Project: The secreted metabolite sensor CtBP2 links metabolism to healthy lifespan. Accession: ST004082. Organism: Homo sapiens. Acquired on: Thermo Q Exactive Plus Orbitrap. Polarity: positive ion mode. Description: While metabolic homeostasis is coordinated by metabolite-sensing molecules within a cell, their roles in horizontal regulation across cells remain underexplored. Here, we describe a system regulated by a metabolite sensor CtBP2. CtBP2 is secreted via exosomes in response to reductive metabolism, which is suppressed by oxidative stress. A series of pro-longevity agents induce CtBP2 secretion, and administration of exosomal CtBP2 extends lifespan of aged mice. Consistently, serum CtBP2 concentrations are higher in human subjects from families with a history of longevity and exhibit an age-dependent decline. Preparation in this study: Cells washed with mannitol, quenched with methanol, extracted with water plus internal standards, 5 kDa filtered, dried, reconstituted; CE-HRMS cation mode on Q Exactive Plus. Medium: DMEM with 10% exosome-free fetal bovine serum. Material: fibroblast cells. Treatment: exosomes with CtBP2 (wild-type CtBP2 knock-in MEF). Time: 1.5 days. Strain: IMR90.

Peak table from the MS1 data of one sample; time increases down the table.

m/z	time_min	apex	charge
472.894	4.24	1.3e4	-
195.099	4.24	1.2e4	-
667.086	4.25	1.1e5	1
211.094	4.25	3.3e4	1
223.094	4.25	1.8e4	-
71.555	4.25	1.2e4	-
779.984	4.25	1.2e4	-
140.068	4.26	7.9e4	1
378.899	4.26	2.7e4	-
413.265	4.26	1.5e4	1
425.214	4.26	1.4e4	1
242.925	4.27	8.1e4	-
174.938	4.27	2.7e4	-
237.109	4.27	2.6e4	1
106.950	4.27	2.2e4	-
446.887	4.27	2.0e4	-
183.063	4.27	1.2e4	-
181.083	4.28	2.3e4	-
157.083	4.28	1.9e4	-
73.330	4.28	1.2e4	-
296.941	4.31	8.7e4	-
161.065	4.31	8.1e4	-
101.005	4.31	2.0e4	-
87.044	4.31	1.1e4	-
160.992	4.32	5.0e4	-
330.966	4.32	3.9e4	-
222.978	4.32	3.9e4	-
91.024	4.32	3.6e4	-
109.034	4.32	3.5e4	-
123.020	4.32	2.4e4	-
73.013	4.32	2.3e4	-
116.142	4.32	2.2e4	-
263.009	4.33	1.3e5	-
166.028	4.33	1.2e5	-
160.045	4.33	1.1e5	1
163.045	4.33	8.9e4	1
146.030	4.33	8.9e4	1
277.025	4.33	8.8e4	-
236.994	4.33	4.8e4	-
414.954	4.33	4.7e4	-
265.007	4.33	4.2e4	-
307.035	4.33	3.6e4	-
159.050	4.33	3.6e4	-
194.056	4.33	3.5e4	-
241.999	4.33	3.5e4	-
145.034	4.33	3.0e4	-
722.028	4.33	3.0e4	-
256.015	4.33	3.0e4	-
279.023	4.33	2.7e4	-
67.575	4.33	1.9e4	-
141.031	4.33	1.8e4	-
179.003	4.34	1.4e5	1
667.086	4.34	1.0e5	-
150.030	4.34	9.0e4	1
182.980	4.34	5.9e4	-
196.996	4.34	4.7e4	-
174.024	4.34	4.2e4	-
177.024	4.34	4.1e4	-
132.014	4.34	4.1e4	-
161.029	4.34	3.4e4	-
176.040	4.34	2.9e4	-
191.040	4.34	2.8e4	-
122.003	4.34	2.0e4	-
173.066	4.34	1.9e4	-
124.014	4.35	1.2e5	1
644.010	4.35	5.2e4	-
248.994	4.35	2.1e4	-
142.068	4.35	2.0e4	-
708.013	4.35	1.4e4	-
188.040	4.35	1.2e4	-
153.049	4.36	2.5e4	-
149.002	4.36	1.6e4	-
84.960	4.39	5.6e4	-
150.969	4.39	5.6e4	-
166.986	4.39	1.8e4	-
227.125	4.39	1.7e4	-
102.970	4.39	1.3e4	-
85.026	4.42	2.2e4	-
147.014	4.43	1.2e4	-
121.016	4.45	5.1e4	-
101.008	4.45	3.2e4	-
167.013	4.45	2.3e4	-
215.128	4.46	1.5e4	-
138.107	4.47	5.5e4	1
166.986	4.47	1.1e4	-
161.128	4.48	1.7e4	-
149.972	4.49	4.0e4	-
167.982	4.49	2.6e4	-
162.958	4.50	7.6e4	-
172.978	4.50	6.3e4	-
176.973	4.50	5.0e4	-
174.975	4.50	3.5e4	1
140.952	4.50	3.2e4	-
178.970	4.50	2.7e4	1
142.949	4.50	1.8e4	-
188.973	4.50	1.3e4	-
190.989	4.50	1.2e4	-
119.019	4.53	1.3e5	-
170.979	4.53	1.7e4	-
152.969	4.53	1.2e4	-
184.995	4.54	1.2e4	-
167.013	4.55	2.5e4	-
152.110	4.55	2.2e4	-
142.589	4.56	2.9e4	-
169.097	4.59	6.8e4	-
189.134	4.59	4.4e4	-
138.030	4.60	1.5e5	1
150.969	4.60	9.1e4	1
133.034	4.60	6.6e4	1
121.016	4.60	5.9e4	-
152.046	4.60	5.9e4	1
120.020	4.60	5.9e4	1
156.042	4.60	5.6e4	-
125.011	4.60	3.5e4	-
661.982	4.60	3.3e4	-
166.986	4.60	2.9e4	-
101.008	4.60	2.9e4	-
124.014	4.60	2.9e4	-
132.998	4.60	2.9e4	-
166.025	4.60	2.6e4	-
86.993	4.60	2.5e4	-
152.009	4.60	2.3e4	-
160.045	4.60	2.3e4	-
156.592	4.60	2.2e4	-
177.134	4.60	2.1e4	-
138.032	4.60	2.1e4	-
146.030	4.60	1.9e4	-
179.040	4.60	1.6e4	-
243.099	4.60	1.6e4	-
120.981	4.60	1.5e4	-
182.980	4.60	1.5e4	-
106.004	4.60	1.4e4	-
213.052	4.60	1.4e4	-
107.001	4.60	1.4e4	-
87.092	4.60	1.3e4	-
163.045	4.60	1.3e4	-
140.068	4.60	1.3e4	-
191.972	4.60	1.3e4	-
161.126	4.62	1.9e4	-
144.102	4.65	1.2e5	-
199.084	4.65	6.0e4	-
84.081	4.65	5.0e4	-
101.107	4.65	1.2e4	-
163.144	4.66	4.5e4	1
147.071	4.66	3.7e4	-
156.592	4.66	2.9e4	-
81.068	4.66	2.8e4	-
163.132	4.66	1.5e4	-
147.149	4.67	9.1e4	1
131.154	4.67	2.5e4	1
151.009	4.69	1.3e5	1
165.024	4.69	1.2e5	1
139.027	4.69	7.9e4	-
138.030	4.69	7.4e4	1
105.003	4.69	6.7e4	1
133.034	4.69	2.3e4	-
132.998	4.69	2.0e4	-
194.117	4.69	1.9e4	-
86.993	4.69	1.9e4	-
73.330	4.70	1.3e4	-
156.042	4.72	4.4e4	-
227.068	4.72	1.6e4	1
243.099	4.72	1.6e4	-
213.052	4.72	1.3e4	-
253.083	4.72	1.3e4	-
74.096	4.73	5.4e4	-
167.013	4.73	2.7e4	-
115.075	4.76	1.4e4	-
175.144	4.77	1.2e4	-
119.019	4.78	6.4e4	-
201.196	4.79	1.2e5	1
101.060	4.80	1.2e4	-
118.086	4.81	1.1e5	-
73.065	4.81	5.3e4	-
205.143	4.81	2.0e4	-
169.086	4.82	1.1e4	-
215.128	4.86	2.0e4	-
113.060	4.86	1.2e4	-
150.969	4.86	8.0e4	1
188.175	4.87	2.7e4	-
62.060	4.89	3.6e4	-
167.013	4.89	2.9e4	-
195.129	4.93	1.1e4	-
119.019	4.96	6.9e4	1
151.045	4.96	6.3e4	1
123.014	4.96	5.1e4	1
74.060	4.96	3.8e4	1
151.009	4.96	3.4e4	-
165.024	4.96	3.2e4	1
156.042	4.96	2.4e4	1
105.003	4.96	2.3e4	-
138.030	4.96	2.3e4	-
149.029	4.96	2.3e4	-
139.027	4.96	2.1e4	-
73.330	4.96	1.5e4	-
146.974	4.98	2.6e4	-
168.979	4.98	2.5e4	-
160.990	4.98	1.9e4	-
69.113	4.99	4.7e4	-
624.033	4.99	1.7e4	-
202.629	5.03	2.4e4	2
113.060	5.04	1.2e4	-
122.071	5.05	4.9e4	-
133.561	5.05	2.6e4	-
144.048	5.05	1.6e4	-
149.597	5.06	1.3e5	-
118.122	5.06	1.1e5	1
111.092	5.06	5.1e4	-
104.107	5.06	4.1e4	-
126.102	5.06	2.5e4	-
116.107	5.06	2.5e4	-
124.087	5.06	2.1e4	-
266.108	5.06	2.0e4	-
102.091	5.06	2.0e4	-
128.118	5.06	1.8e4	-
214.191	5.07	2.1e4	1
192.683	5.07	1.5e4	2
150.099	5.07	1.4e4	-
102.571	5.07	1.4e4	-
147.113	5.07	1.3e4	-
216.632	5.08	2.1e4	2
195.621	5.10	1.7e4	-
69.112	5.11	1.2e4	-
141.091	5.11	1.3e4	-
88.076	5.13	8.6e4	-
107.053	5.13	2.0e4	-
709.096	5.13	1.9e4	-
156.077	5.13	1.4e4	-
132.077	5.14	5.0e4	-
157.086	5.14	1.2e4	-
271.238	5.14	1.2e4	-
201.102	5.14	1.2e4	-
222.170	5.14	1.1e4	-
69.113	5.15	4.3e4	-
215.128	5.15	1.8e4	-
200.103	5.16	1.6e4	-
232.140	5.18	8.5e4	1
167.013	5.18	3.4e4	-
61.040	5.18	1.2e4	-
114.060	5.20	1.2e5	-
156.042	5.20	1.6e4	1
227.114	5.21	6.2e4	1
76.076	5.21	4.9e4	-
137.029	5.21	4.0e4	-
697.096	5.21	2.3e4	-
166.986	5.22	1.2e4	-
245.222	5.22	1.1e4	-
167.013	5.23	3.2e4	1
124.096	5.24	1.2e5	-
133.097	5.24	4.4e4	-
229.154	5.24	1.4e4	-
116.070	5.25	6.4e4	-
130.086	5.25	1.9e4	-
90.055	5.25	1.5e4	-
110.080	5.25	1.4e4	-
252.163	5.26	1.4e5	2
134.100	5.26	8.2e4	1
168.444	5.26	2.5e4	-
244.165	5.27	3.6e4	-
300.645	5.27	2.6e4	2
754.117	5.27	1.5e4	-
134.094	5.27	1.2e4	-
227.113	5.28	1.2e5	-
114.060	5.28	2.4e4	-
246.156	5.29	4.4e4	-
279.202	5.29	2.5e4	-
221.186	5.30	7.2e4	-
87.080	5.30	4.1e4	-
105.104	5.30	3.7e4	-
102.091	5.30	1.4e4	-
129.102	5.30	7.9e4	1
151.222	5.30	4.5e4	-
143.168	5.30	4.4e4	-
102.128	5.30	4.2e4	-
585.429	5.30	1.6e4	-
149.128	5.31	6.0e4	-
113.107	5.31	5.3e4	1
117.138	5.31	4.2e4	-
100.112	5.31	3.5e4	-
768.132	5.31	3.0e4	-
116.604	5.31	1.1e4	-
161.128	5.32	4.4e4	-
119.019	5.32	3.3e4	-
116.107	5.32	2.2e4	-
264.191	5.32	1.7e4	-
151.223	5.32	1.2e4	-
133.133	5.33	7.1e4	1
122.586	5.33	6.5e4	-
224.128	5.33	2.5e4	-
118.086	5.34	1.1e5	-
90.091	5.35	2.8e4	-
234.145	5.36	1.5e5	1
246.156	5.36	6.4e4	1
123.581	5.36	5.0e4	-
117.576	5.36	3.9e4	-
175.119	5.36	2.0e4	-
156.042	5.36	1.5e4	-
660.988	5.37	2.8e4	-
231.613	5.37	1.6e4	2
146.974	5.37	1.6e4	-
168.979	5.37	1.6e4	-
215.127	5.38	1.8e4	1
661.982	5.38	1.7e4	-
113.060	5.38	1.1e4	-
74.096	5.40	7.2e4	-
69.113	5.40	4.1e4	-
243.108	5.42	6.2e4	1
136.589	5.43	6.2e4	-
265.194	5.43	5.6e4	1
644.010	5.43	1.7e4	-
272.171	5.43	1.7e4	-
115.075	5.43	1.3e4	-
122.058	5.43	1.3e4	-
667.086	5.43	2.1e4	1
131.081	5.43	1.9e4	-
77.023	5.43	1.8e4	-
102.055	5.44	5.6e4	1
262.151	5.45	7.7e4	1
131.579	5.46	4.4e4	-
141.091	5.46	1.3e4	-
161.128	5.47	8.1e4	1
260.171	5.47	1.1e4	-
261.155	5.48	4.7e4	1
248.160	5.48	4.1e4	1
292.197	5.49	9.4e4	1
123.594	5.49	5.0e4	-
116.070	5.49	4.5e4	-
70.065	5.49	4.3e4	-
170.005	5.49	3.9e4	-
180.466	5.49	3.8e4	-
130.097	5.49	3.7e4	-
158.092	5.49	2.5e4	-
243.108	5.49	2.5e4	-
175.367	5.49	1.8e4	-
113.060	5.49	1.3e4	-
177.134	5.50	1.4e5	1
145.145	5.50	9.5e4	1
130.134	5.50	5.4e4	-
573.255	5.50	5.1e4	-
73.065	5.50	4.7e4	-
523.341	5.50	3.7e4	-
147.149	5.50	2.9e4	-
144.113	5.50	2.7e4	-
200.574	5.50	2.5e4	-
128.118	5.50	1.9e4	-
80.066	5.50	1.9e4	-
296.183	5.50	1.7e4	3
335.239	5.50	1.6e4	-
70.064	5.50	1.3e4	-
174.870	5.50	1.2e4	-
161.139	5.50	1.2e5	1
246.181	5.50	6.4e4	1
201.073	5.50	6.0e4	2
150.058	5.50	5.9e4	1
104.071	5.50	4.8e4	-
159.124	5.50	4.7e4	-
252.109	5.50	2.4e4	-
124.096	5.50	2.2e4	-
149.002	5.50	1.8e4	-
132.958	5.50	1.7e4	-
400.141	5.50	1.6e4	-
170.005	5.50	1.5e4	-
262.223	5.50	1.5e4	-
270.119	5.50	1.5e4	-
136.061	5.50	1.4e4	-
146.129	5.50	1.2e4	-
256.140	5.50	1.2e4	-
163.107	5.51	6.8e4	-
124.584	5.51	3.3e4	-
214.118	5.51	1.8e4	-
115.578	5.51	1.3e4	-
215.127	5.52	1.6e4	-
278.218	5.52	1.5e4	-
175.144	5.53	4.9e4	1
137.029	5.53	4.1e4	-
151.045	5.53	1.7e4	-
255.145	5.54	5.5e4	1
128.076	5.54	2.7e4	-
189.134	5.55	1.5e4	-
289.161	5.56	5.5e4	1
276.166	5.56	2.9e4	-
145.084	5.56	1.2e4	-
343.646	5.56	7.1e4	-
257.124	5.57	7.2e4	1
150.969	5.57	6.6e4	-
156.042	5.57	2.2e4	-
168.979	5.57	1.9e4	-
138.089	5.58	9.3e4	-
258.144	5.58	1.9e4	-
139.580	5.58	1.6e4	-
129.576	5.58	1.5e4	-
138.591	5.58	1.3e4	-
274.187	5.59	6.0e4	-
69.113	5.60	3.7e4	-
151.097	5.60	2.4e4	-
276.166	5.60	2.2e4	-
274.212	5.60	1.7e4	-
138.099	5.60	1.6e4	-
301.186	5.60	1.6e4	-
644.010	5.60	1.5e4	1
